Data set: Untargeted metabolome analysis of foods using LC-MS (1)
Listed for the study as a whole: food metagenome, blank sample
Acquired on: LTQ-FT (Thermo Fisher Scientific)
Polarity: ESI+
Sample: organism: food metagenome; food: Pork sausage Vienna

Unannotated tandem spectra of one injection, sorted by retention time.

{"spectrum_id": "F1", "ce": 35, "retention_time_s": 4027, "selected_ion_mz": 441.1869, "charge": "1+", "peak_list": [[167.197, 4], [223.160, 8], [267.283, 4], [295.360, 6], [353.418, 10], [374.324, 7], [394.379, 5], [395.349, 6], [411.419, 6], [412.993, 15], [423.135, 39], [424.172, 13], [426.225, 100], [427.250, 39]]}

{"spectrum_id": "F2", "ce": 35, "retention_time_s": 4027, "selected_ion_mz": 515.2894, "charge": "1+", "peak_list": [[173.084, 6], [196.919, 6], [227.158, 7], [258.204, 100], [279.143, 7], [310.952, 8], [362.212, 2], [396.975, 3], [401.902, 3], [422.927, 4], [473.966, 19], [479.427, 9], [496.983, 34], [500.277, 3]]}

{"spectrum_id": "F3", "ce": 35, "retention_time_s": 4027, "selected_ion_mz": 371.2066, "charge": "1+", "peak_list": [[114.132, 3], [181.114, 3], [196.979, 3], [201.096, 3], [217.136, 3], [258.239, 100], [307.086, 3], [311.266, 4], [314.269, 3], [325.247, 4], [329.716, 3], [339.387, 12], [343.189, 7], [353.283, 40]]}

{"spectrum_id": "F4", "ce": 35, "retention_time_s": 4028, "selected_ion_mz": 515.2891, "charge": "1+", "peak_list": [[173.102, 32], [258.209, 100], [340.127, 6], [359.184, 8], [363.159, 9], [372.933, 2], [402.203, 21], [444.239, 14], [453.224, 37], [472.386, 8], [478.457, 6], [486.024, 6], [497.200, 45]]}

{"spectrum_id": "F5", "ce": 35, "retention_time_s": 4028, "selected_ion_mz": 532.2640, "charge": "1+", "peak_list": [[514.047, 100], [522.551, 4], [523.537, 4]]}

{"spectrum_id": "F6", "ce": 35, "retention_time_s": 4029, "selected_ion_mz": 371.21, "peak_list": [[217.008, 7], [258.137, 100], [279.242, 2], [281.064, 2], [311.230, 3], [328.091, 5], [329.381, 3], [335.350, 7], [339.318, 5], [342.679, 5], [343.402, 7], [353.347, 39], [356.137, 3], [357.187, 2]]}

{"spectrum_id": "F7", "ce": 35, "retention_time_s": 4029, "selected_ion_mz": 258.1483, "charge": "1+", "peak_list": [[152.114, 9], [153.117, 2], [172.960, 43], [173.964, 100], [242.046, 2]]}

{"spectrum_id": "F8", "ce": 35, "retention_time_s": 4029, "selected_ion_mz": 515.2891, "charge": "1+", "peak_list": [[173.041, 27], [258.083, 55], [259.102, 68], [403.282, 30], [426.311, 21], [439.483, 20], [454.062, 19], [455.390, 27], [475.275, 26], [480.539, 34], [487.214, 18], [489.374, 21], [498.214, 100], [499.125, 20]]}

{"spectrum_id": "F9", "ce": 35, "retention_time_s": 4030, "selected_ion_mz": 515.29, "peak_list": [[173.116, 6], [258.223, 100], [438.455, 3], [474.243, 4], [479.078, 2], [480.369, 3], [483.382, 3], [484.413, 8], [495.999, 2], [497.224, 2], [498.397, 5], [506.286, 4], [506.932, 2]]}

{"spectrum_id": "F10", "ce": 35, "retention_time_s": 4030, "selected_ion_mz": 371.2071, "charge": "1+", "peak_list": [[113.884, 4], [167.082, 3], [201.082, 5], [217.065, 3], [247.048, 3], [258.253, 100], [307.030, 4], [311.257, 4], [321.222, 2], [325.177, 3], [335.189, 3], [339.231, 4], [343.238, 5], [353.202, 19]]}

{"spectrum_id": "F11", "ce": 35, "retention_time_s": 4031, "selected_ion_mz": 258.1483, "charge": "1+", "peak_list": [[152.019, 4], [153.136, 3], [173.010, 52], [173.991, 100], [241.208, 2]]}

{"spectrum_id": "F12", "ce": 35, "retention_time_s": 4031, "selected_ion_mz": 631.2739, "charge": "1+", "peak_list": [[299.079, 3], [345.175, 3], [417.227, 3], [450.099, 2], [478.352, 20], [480.151, 7], [581.238, 41], [595.348, 3], [599.225, 100], [613.067, 35]]}

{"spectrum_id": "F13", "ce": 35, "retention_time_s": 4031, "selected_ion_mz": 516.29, "peak_list": [[258.043, 100], [259.216, 80], [394.342, 9], [403.227, 8], [454.944, 8], [474.765, 8], [480.140, 19], [481.014, 11], [485.199, 8], [488.197, 13], [494.024, 9], [498.191, 21], [499.272, 14], [506.884, 20]]}

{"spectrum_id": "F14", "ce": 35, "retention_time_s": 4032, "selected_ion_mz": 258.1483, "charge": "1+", "peak_list": [[152.067, 3], [172.981, 59], [173.965, 100], [241.137, 4]]}

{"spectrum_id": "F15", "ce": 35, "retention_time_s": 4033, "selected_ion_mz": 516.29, "peak_list": [[183.163, 10], [258.270, 100], [259.180, 87], [289.151, 6], [326.380, 7], [351.337, 12], [390.007, 7], [403.412, 8], [454.479, 11], [467.429, 7], [470.156, 9], [480.079, 6], [481.533, 6], [498.148, 14]]}

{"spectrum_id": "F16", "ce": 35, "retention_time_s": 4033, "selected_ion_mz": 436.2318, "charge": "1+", "peak_list": [[393.326, 3], [401.166, 12], [402.137, 100], [418.472, 8], [419.154, 12], [420.148, 4]]}

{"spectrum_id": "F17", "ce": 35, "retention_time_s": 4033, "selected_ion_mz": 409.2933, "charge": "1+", "peak_list": [[255.153, 8], [269.265, 7], [315.306, 9], [335.255, 20], [349.298, 8], [350.322, 16], [355.423, 47], [373.226, 98], [379.371, 23], [387.369, 14], [390.746, 19], [391.358, 100], [392.244, 21], [393.260, 21]]}

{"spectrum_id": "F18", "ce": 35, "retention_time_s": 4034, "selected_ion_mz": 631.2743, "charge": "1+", "peak_list": [[299.271, 2], [478.286, 17], [480.291, 7], [581.290, 32], [595.334, 3], [599.349, 100], [613.146, 29]]}

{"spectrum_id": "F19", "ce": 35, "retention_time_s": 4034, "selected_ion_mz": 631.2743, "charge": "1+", "peak_list": [[477.807, 5], [478.689, 3], [479.365, 12], [480.259, 3], [481.272, 8], [582.266, 30], [600.223, 100], [600.858, 3], [613.711, 12], [614.462, 9]]}

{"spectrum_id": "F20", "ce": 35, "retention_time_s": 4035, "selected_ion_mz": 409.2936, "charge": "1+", "peak_list": [[135.002, 7], [215.864, 16], [276.957, 7], [321.096, 11], [328.231, 13], [343.117, 10], [355.258, 16], [365.179, 8], [371.342, 9], [373.284, 80], [381.651, 8], [391.312, 100], [392.356, 25], [400.780, 7]]}

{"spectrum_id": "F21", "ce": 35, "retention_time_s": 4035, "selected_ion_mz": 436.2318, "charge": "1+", "peak_list": [[401.278, 18], [402.163, 100], [417.450, 4], [418.961, 17], [420.141, 2]]}

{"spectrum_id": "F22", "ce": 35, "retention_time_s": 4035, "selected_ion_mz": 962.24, "peak_list": [[374.736, 96], [458.400, 25], [826.434, 41], [876.077, 9], [935.857, 16], [948.964, 100]]}

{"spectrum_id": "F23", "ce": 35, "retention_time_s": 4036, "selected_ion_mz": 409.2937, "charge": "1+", "peak_list": [[255.158, 4], [277.269, 3], [293.244, 2], [315.352, 2], [343.380, 4], [349.405, 12], [351.161, 8], [373.297, 100], [377.202, 2], [390.697, 5], [391.356, 28], [392.262, 6], [400.253, 8]]}

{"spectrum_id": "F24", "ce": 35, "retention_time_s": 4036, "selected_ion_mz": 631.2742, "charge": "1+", "peak_list": [[300.361, 3], [478.351, 7], [479.255, 17], [480.512, 7], [481.347, 6], [582.235, 49], [599.654, 15], [600.375, 100], [613.332, 4], [614.136, 34]]}

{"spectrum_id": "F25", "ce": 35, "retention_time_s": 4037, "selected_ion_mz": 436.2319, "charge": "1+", "peak_list": [[402.033, 100], [418.399, 7]]}

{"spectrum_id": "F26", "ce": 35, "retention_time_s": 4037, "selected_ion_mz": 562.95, "peak_list": [[371.066, 17], [390.420, 29], [409.180, 36], [432.390, 21], [485.393, 24], [505.514, 24], [517.233, 38], [525.334, 23], [527.648, 30], [532.089, 41], [543.610, 27], [544.307, 98], [545.117, 100], [554.151, 63]]}

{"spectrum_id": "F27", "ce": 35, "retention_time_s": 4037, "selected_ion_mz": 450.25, "peak_list": [[181.040, 11], [247.245, 3], [278.980, 2], [401.003, 100], [415.153, 3], [431.985, 92], [432.914, 2]]}

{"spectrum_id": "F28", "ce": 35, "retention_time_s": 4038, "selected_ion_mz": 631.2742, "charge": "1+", "peak_list": [[300.206, 4], [478.233, 4], [479.266, 16], [481.291, 6], [581.292, 2], [582.365, 32], [600.230, 100], [613.656, 10], [614.291, 28]]}

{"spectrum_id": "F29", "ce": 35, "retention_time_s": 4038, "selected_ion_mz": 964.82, "peak_list": [[316.250, 7], [556.288, 12], [678.427, 13], [707.388, 9], [865.927, 33], [871.897, 9], [894.006, 17], [906.911, 100], [920.991, 16], [925.085, 10], [928.090, 8], [931.362, 17], [946.289, 6], [947.058, 20]]}

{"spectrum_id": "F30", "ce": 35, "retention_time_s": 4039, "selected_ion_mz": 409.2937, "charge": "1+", "peak_list": [[179.129, 14], [193.204, 19], [273.724, 13], [275.294, 15], [330.277, 35], [338.306, 19], [346.096, 14], [366.977, 69], [374.416, 100], [382.955, 38], [384.667, 93], [391.848, 100], [392.712, 87], [393.417, 97]]}

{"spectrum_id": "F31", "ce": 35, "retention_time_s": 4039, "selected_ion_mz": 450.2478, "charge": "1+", "peak_list": [[181.117, 8], [387.279, 2], [401.112, 91], [431.985, 100]]}

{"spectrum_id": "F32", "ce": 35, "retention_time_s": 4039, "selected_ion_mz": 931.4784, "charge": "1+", "peak_list": [[636.998, 21], [671.480, 62], [676.388, 39], [733.365, 7], [755.271, 26], [767.304, 26], [815.585, 4], [881.935, 15], [887.096, 13], [893.182, 100], [902.512, 20]]}

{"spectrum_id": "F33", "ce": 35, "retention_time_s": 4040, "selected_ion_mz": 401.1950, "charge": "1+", "peak_list": [[181.046, 100], [182.086, 50], [233.064, 12], [233.970, 12], [240.187, 9], [317.284, 6], [357.111, 5], [361.206, 4], [366.353, 5], [367.378, 4], [371.336, 4], [374.212, 11], [384.323, 49], [385.064, 7]]}

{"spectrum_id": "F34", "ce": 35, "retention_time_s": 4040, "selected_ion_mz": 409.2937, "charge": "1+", "peak_list": [[218.854, 14], [257.984, 18], [294.176, 15], [310.075, 13], [343.280, 21], [351.289, 29], [367.171, 37], [372.042, 15], [374.278, 28], [376.937, 16], [392.084, 100], [392.833, 91], [396.399, 24], [399.339, 27]]}

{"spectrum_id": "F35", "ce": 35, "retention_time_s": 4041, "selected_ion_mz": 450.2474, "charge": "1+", "peak_list": [[181.089, 7], [401.091, 100], [422.114, 3], [432.028, 100], [433.036, 3]]}

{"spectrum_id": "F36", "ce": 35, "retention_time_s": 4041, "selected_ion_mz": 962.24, "peak_list": [[603.447, 14], [613.493, 8], [675.504, 100], [687.274, 73], [699.687, 67], [713.799, 11], [718.994, 13], [746.140, 19], [765.215, 9], [776.898, 17], [944.085, 20]]}

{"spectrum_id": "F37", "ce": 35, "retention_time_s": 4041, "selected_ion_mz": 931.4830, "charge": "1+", "peak_list": [[470.952, 39], [819.451, 32], [899.369, 100]]}

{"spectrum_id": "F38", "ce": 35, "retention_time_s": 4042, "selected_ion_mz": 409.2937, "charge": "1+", "peak_list": [[199.161, 20], [236.138, 26], [244.081, 39], [298.318, 31], [364.236, 44], [366.998, 24], [369.198, 22], [374.360, 25], [378.750, 49], [381.044, 30], [382.260, 25], [391.947, 100], [392.769, 91], [395.043, 36]]}

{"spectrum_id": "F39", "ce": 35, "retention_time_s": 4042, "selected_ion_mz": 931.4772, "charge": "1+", "peak_list": [[501.399, 14], [636.819, 5], [671.576, 16], [729.200, 11], [867.338, 17], [873.469, 9], [875.262, 32], [894.849, 8], [897.903, 100], [913.377, 51], [914.596, 36], [922.400, 11]]}

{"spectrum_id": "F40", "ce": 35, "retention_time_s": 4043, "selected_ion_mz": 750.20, "peak_list": [[422.026, 100], [436.885, 35], [481.135, 32], [511.066, 17], [530.117, 19], [595.594, 22], [612.317, 18], [638.651, 15], [643.430, 30], [664.385, 29], [707.128, 45], [713.391, 30], [731.453, 71], [732.248, 23]]}

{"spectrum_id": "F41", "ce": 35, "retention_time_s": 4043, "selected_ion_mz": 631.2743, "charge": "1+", "peak_list": [[299.229, 8], [323.351, 5], [419.266, 5], [479.350, 22], [480.423, 14], [481.327, 4], [499.333, 6], [520.320, 5], [535.691, 15], [547.804, 6], [583.372, 41], [600.679, 12], [601.332, 94], [615.187, 100]]}

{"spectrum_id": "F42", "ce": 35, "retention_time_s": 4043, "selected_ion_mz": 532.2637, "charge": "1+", "peak_list": [[358.226, 3], [379.418, 3], [421.041, 4], [448.071, 3], [473.277, 2], [474.219, 3], [487.187, 4], [489.474, 7], [490.980, 3], [495.449, 4], [497.177, 4], [501.221, 5], [515.037, 100], [515.764, 14]]}

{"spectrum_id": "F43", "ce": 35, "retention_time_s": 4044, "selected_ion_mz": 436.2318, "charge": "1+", "peak_list": [[401.010, 100], [417.956, 9], [419.049, 2]]}

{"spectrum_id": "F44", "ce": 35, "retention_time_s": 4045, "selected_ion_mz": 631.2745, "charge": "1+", "peak_list": [[347.182, 3], [478.466, 4], [479.420, 4], [480.367, 16], [481.239, 4], [482.247, 8], [582.773, 12], [583.460, 18], [599.179, 4], [601.272, 100], [615.196, 77], [616.003, 2]]}

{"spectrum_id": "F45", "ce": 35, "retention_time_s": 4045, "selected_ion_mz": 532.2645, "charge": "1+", "peak_list": [[192.979, 3], [396.387, 5], [420.035, 2], [455.312, 3], [465.409, 2], [497.285, 3], [506.014, 2], [515.029, 100], [516.443, 3], [519.477, 2]]}

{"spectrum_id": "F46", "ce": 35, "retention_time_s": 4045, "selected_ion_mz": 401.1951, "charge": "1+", "peak_list": [[180.990, 100], [182.097, 81], [183.775, 9], [225.233, 6], [234.246, 8], [306.375, 7], [353.259, 7], [357.213, 7], [358.997, 8], [366.403, 5], [371.302, 7], [384.177, 38], [385.401, 13], [393.388, 10]]}

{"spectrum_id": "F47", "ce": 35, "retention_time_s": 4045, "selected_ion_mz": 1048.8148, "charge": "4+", "peak_list": [[1020.535, 33], [1069.786, 23], [1108.840, 27], [1316.112, 55], [1776.518, 96], [1837.933, 44], [1870.371, 56], [1896.875, 25], [1904.672, 24], [1914.625, 23], [1954.774, 22], [1968.592, 23], [1976.293, 36], [1993.201, 100]]}

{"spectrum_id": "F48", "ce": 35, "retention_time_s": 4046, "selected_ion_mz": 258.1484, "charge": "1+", "peak_list": [[152.098, 3], [172.982, 100]]}

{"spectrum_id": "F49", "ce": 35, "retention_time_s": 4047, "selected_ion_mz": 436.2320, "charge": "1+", "peak_list": [[368.199, 2], [401.102, 100], [417.060, 3], [418.177, 6]]}

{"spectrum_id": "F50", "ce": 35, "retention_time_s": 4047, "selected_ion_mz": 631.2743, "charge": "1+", "peak_list": [[345.132, 3], [346.674, 3], [478.789, 4], [479.506, 6], [480.294, 23], [481.428, 11], [482.417, 9], [582.349, 7], [583.306, 37], [597.549, 3], [599.162, 6], [600.283, 8], [601.337, 100], [615.278, 80]]}

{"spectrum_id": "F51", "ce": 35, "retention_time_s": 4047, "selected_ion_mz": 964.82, "peak_list": [[301.998, 18], [371.300, 17], [375.457, 44], [475.188, 18], [661.055, 17], [813.597, 18], [842.243, 23], [874.438, 43], [878.069, 100], [903.213, 29], [906.543, 82], [907.248, 19], [927.268, 23], [947.024, 49]]}

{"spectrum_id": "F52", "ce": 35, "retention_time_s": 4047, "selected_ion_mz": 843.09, "peak_list": [[298.323, 84], [320.275, 41], [638.366, 45], [668.590, 86], [684.951, 83], [690.901, 64], [728.345, 43], [733.201, 88], [744.460, 100], [748.576, 35], [807.557, 95], [810.977, 76], [824.048, 59], [825.566, 36]]}

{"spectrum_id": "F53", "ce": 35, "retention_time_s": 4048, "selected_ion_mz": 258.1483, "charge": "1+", "peak_list": [[152.033, 4], [172.970, 100]]}

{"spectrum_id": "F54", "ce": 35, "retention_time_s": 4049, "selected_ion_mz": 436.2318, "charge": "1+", "peak_list": [[401.154, 100], [417.737, 9]]}

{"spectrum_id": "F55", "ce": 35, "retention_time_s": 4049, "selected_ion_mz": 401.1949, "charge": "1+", "peak_list": [[181.099, 100], [188.931, 3], [201.192, 2], [233.093, 14], [247.208, 3], [382.791, 8], [383.397, 17]]}

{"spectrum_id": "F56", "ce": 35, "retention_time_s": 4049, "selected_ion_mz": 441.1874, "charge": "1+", "peak_list": [[244.848, 3], [266.242, 2], [287.032, 3], [310.177, 3], [367.251, 2], [381.314, 4], [422.376, 15], [423.237, 27], [426.288, 100], [427.244, 4]]}

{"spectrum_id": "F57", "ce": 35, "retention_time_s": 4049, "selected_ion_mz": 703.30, "peak_list": [[387.238, 3], [417.141, 5], [441.265, 4], [462.360, 79], [552.182, 100], [575.951, 3], [578.299, 6], [581.400, 37], [589.601, 4], [608.076, 3], [666.484, 4], [671.207, 31], [685.251, 18], [688.701, 3]]}

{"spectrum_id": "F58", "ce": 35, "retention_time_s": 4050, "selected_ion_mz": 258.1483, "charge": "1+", "peak_list": [[152.130, 4], [172.969, 100]]}

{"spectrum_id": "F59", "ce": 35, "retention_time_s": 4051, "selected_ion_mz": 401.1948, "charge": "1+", "peak_list": [[181.005, 100], [201.054, 2], [219.140, 3], [233.070, 12], [246.991, 4], [369.192, 3], [383.145, 27]]}

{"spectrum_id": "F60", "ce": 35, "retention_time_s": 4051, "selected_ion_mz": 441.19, "peak_list": [[243.272, 3], [251.092, 4], [275.126, 6], [279.186, 4], [311.315, 5], [328.395, 4], [341.011, 4], [382.177, 8], [405.171, 9], [419.300, 5], [422.799, 8], [423.428, 40], [426.271, 100], [427.309, 9]]}

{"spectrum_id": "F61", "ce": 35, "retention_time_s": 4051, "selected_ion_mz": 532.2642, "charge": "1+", "peak_list": [[462.553, 2], [496.075, 2], [514.045, 100]]}

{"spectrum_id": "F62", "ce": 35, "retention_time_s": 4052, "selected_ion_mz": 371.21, "peak_list": [[181.077, 10], [217.065, 7], [255.087, 6], [258.152, 96], [307.069, 7], [310.866, 7], [321.055, 8], [325.181, 6], [328.115, 6], [335.291, 9], [339.058, 30], [343.335, 18], [353.211, 100], [357.395, 7]]}

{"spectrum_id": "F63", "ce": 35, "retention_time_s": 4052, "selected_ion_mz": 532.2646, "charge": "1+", "peak_list": [[146.144, 3], [191.166, 4], [371.384, 2], [395.440, 11], [500.301, 4], [514.046, 100]]}

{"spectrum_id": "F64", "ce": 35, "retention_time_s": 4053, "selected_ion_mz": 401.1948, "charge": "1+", "peak_list": [[181.036, 100], [201.003, 2], [233.197, 8], [247.121, 2], [257.197, 2], [357.174, 3], [358.806, 2], [383.383, 31], [392.457, 3]]}

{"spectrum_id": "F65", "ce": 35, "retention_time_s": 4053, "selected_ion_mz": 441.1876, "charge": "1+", "peak_list": [[247.199, 4], [267.332, 4], [328.338, 5], [346.741, 3], [353.104, 5], [365.155, 5], [388.336, 4], [397.141, 9], [405.072, 5], [413.738, 4], [422.237, 20], [423.311, 61], [426.330, 100], [427.295, 9]]}

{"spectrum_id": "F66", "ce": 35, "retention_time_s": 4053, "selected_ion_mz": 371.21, "peak_list": [[165.051, 4], [201.067, 9], [216.907, 8], [258.087, 81], [278.218, 4], [283.192, 4], [321.109, 5], [325.166, 9], [327.116, 4], [329.263, 9], [339.251, 15], [343.162, 18], [353.333, 100], [354.329, 4]]}

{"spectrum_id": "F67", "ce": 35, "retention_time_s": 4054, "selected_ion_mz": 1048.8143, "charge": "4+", "peak_list": [[987.959, 31], [997.387, 40], [1107.814, 34], [1211.890, 42], [1316.037, 41], [1864.495, 33], [1897.870, 42], [1923.595, 39], [1927.031, 63], [1937.369, 50], [1974.649, 79], [1987.810, 62], [1992.017, 60], [1994.948, 100]]}

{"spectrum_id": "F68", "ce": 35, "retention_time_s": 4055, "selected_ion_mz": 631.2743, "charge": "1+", "peak_list": [[299.178, 5], [462.423, 3], [478.381, 40], [479.576, 3], [480.363, 16], [581.352, 26], [599.267, 100], [612.592, 4], [613.265, 16]]}

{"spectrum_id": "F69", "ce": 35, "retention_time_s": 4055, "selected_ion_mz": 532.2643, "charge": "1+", "peak_list": [[190.982, 5], [298.149, 2], [324.360, 3], [395.449, 15], [403.196, 2], [458.102, 5], [468.944, 7], [483.249, 2], [486.160, 2], [487.107, 3], [513.580, 19], [514.216, 100], [514.924, 3], [523.282, 2]]}

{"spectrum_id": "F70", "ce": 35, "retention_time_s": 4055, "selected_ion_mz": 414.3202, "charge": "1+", "peak_list": [[145.022, 13], [193.081, 17], [204.008, 11], [211.179, 100], [217.141, 27], [253.091, 10], [270.837, 9], [305.691, 17], [351.435, 9], [355.181, 60], [378.290, 26], [395.444, 30], [396.296, 69], [397.192, 31]]}

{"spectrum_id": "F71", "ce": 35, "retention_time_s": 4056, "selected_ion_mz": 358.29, "peak_list": [[168.896, 5], [196.794, 19], [215.268, 2], [280.778, 2], [291.336, 3], [293.990, 2], [295.129, 3], [299.218, 100], [303.028, 3], [309.265, 3], [322.120, 5], [327.285, 2], [340.235, 42], [341.149, 7]]}

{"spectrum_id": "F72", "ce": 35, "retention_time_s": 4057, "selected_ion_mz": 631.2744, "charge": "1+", "peak_list": [[299.235, 5], [462.340, 3], [478.317, 42], [479.742, 3], [480.373, 13], [581.280, 32], [599.267, 100], [612.721, 5], [613.368, 18]]}

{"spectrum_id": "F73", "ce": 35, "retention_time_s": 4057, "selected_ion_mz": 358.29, "peak_list": [[169.059, 7], [196.906, 31], [204.224, 3], [215.250, 12], [277.066, 3], [295.281, 5], [299.268, 100], [312.090, 3], [314.029, 3], [316.809, 10], [317.755, 6], [331.349, 4], [340.295, 57], [340.975, 12]]}

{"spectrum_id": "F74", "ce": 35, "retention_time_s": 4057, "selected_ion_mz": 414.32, "peak_list": [[144.995, 15], [161.125, 8], [193.065, 26], [210.951, 100], [217.164, 33], [235.150, 15], [301.236, 12], [323.212, 8], [355.209, 21], [368.227, 8], [385.041, 7], [386.385, 13], [396.314, 55], [397.297, 28]]}

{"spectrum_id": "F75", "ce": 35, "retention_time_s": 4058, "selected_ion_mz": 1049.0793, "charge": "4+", "peak_list": [[1021.059, 70], [1107.486, 65], [1131.472, 100], [1168.929, 35], [1205.919, 37], [1316.969, 31], [1372.442, 39], [1854.000, 69], [1920.839, 33], [1945.857, 29], [1975.652, 85], [1988.758, 45], [1991.268, 65], [1992.025, 52]]}

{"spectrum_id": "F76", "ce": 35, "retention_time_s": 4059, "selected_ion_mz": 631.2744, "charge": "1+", "peak_list": [[299.240, 5], [462.308, 2], [478.274, 40], [480.278, 17], [581.369, 29], [599.259, 100], [613.154, 23]]}

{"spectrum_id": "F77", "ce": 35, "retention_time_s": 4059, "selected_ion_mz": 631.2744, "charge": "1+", "peak_list": [[299.163, 3], [300.259, 4], [463.384, 3], [478.310, 11], [479.232, 28], [480.266, 7], [481.233, 14], [582.379, 30], [596.286, 2], [600.135, 100], [613.516, 6], [614.206, 15]]}

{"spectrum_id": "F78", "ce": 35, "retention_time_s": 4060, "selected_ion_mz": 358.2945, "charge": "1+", "peak_list": [[196.059, 4], [196.986, 8], [215.027, 2], [271.807, 5], [276.133, 5], [299.169, 100], [309.303, 5], [327.221, 4], [330.166, 4], [340.202, 44]]}

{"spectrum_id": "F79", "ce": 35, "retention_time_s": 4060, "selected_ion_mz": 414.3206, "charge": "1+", "peak_list": [[132.923, 8], [144.909, 18], [193.000, 13], [210.963, 100], [217.182, 18], [235.295, 15], [255.262, 8], [267.181, 8], [316.276, 7], [326.291, 10], [351.197, 7], [355.313, 13], [396.209, 43], [399.326, 10]]}

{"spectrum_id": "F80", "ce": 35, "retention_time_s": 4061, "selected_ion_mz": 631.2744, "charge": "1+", "peak_list": [[300.141, 2], [345.095, 2], [478.401, 18], [479.349, 40], [480.286, 5], [481.307, 21], [539.435, 2], [581.174, 2], [582.382, 41], [599.768, 30], [600.389, 100], [614.095, 32], [614.757, 2]]}

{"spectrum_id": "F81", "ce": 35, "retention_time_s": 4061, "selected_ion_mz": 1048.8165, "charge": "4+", "peak_list": [[877.687, 31], [997.337, 42], [1020.797, 54], [1107.683, 56], [1131.427, 52], [1206.520, 28], [1237.911, 41], [1238.873, 32], [1315.919, 45], [1316.857, 47], [1317.527, 32], [1851.375, 100], [1976.600, 45], [1996.870, 29]]}

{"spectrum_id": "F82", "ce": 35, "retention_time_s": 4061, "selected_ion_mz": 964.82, "peak_list": [[746.727, 3], [784.350, 13], [812.144, 18], [835.469, 2], [859.464, 11], [861.185, 24], [878.831, 24], [879.760, 3], [886.027, 3], [906.920, 49], [907.884, 3], [918.712, 23], [931.387, 100], [949.710, 12]]}

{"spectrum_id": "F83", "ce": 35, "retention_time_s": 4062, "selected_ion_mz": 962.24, "peak_list": [[595.375, 32], [631.356, 47], [844.184, 14], [901.261, 29], [902.812, 68], [942.846, 34], [943.940, 50], [950.191, 100]]}

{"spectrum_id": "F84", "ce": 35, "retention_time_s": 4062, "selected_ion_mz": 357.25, "peak_list": [[297.324, 2], [315.683, 2], [321.353, 10], [325.238, 3], [339.214, 100]]}

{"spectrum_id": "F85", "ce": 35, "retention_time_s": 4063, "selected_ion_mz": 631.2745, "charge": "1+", "peak_list": [[299.236, 6], [300.194, 3], [478.438, 13], [479.277, 33], [480.266, 3], [481.299, 9], [539.376, 5], [582.368, 41], [600.208, 100], [613.575, 6], [614.189, 37]]}

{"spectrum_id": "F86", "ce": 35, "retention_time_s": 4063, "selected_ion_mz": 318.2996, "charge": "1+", "peak_list": [[266.098, 3], [283.354, 37], [301.345, 100]]}

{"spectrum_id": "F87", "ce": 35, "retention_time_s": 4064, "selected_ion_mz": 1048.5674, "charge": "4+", "peak_list": [[985.601, 26], [996.965, 27], [1020.686, 45], [1070.391, 45], [1107.588, 93], [1131.472, 42], [1211.766, 32], [1316.323, 42], [1317.211, 22], [1928.415, 100], [1945.517, 23], [1964.413, 77], [1976.090, 24], [1999.459, 55]]}

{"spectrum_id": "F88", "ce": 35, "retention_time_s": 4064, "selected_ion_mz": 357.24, "peak_list": [[226.966, 4], [315.323, 3], [325.062, 9], [329.249, 4], [339.291, 100]]}

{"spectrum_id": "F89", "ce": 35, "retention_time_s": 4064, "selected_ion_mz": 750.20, "peak_list": [[339.316, 38], [369.818, 37], [378.051, 52], [437.298, 41], [471.420, 34], [493.360, 52], [604.175, 100], [669.605, 55], [708.924, 74], [717.737, 47], [718.462, 73], [723.182, 68], [731.688, 44], [732.531, 61]]}

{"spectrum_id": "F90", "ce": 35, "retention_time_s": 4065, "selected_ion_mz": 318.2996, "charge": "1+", "peak_list": [[301.286, 100]]}

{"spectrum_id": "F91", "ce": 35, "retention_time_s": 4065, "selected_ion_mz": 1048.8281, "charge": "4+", "peak_list": [[872.369, 36], [985.460, 53], [996.997, 59], [1064.187, 42], [1107.713, 100], [1131.391, 88], [1138.128, 64], [1211.515, 92], [1238.785, 60], [1316.109, 55], [1869.354, 81], [1954.410, 32], [1989.361, 42], [1999.724, 32]]}
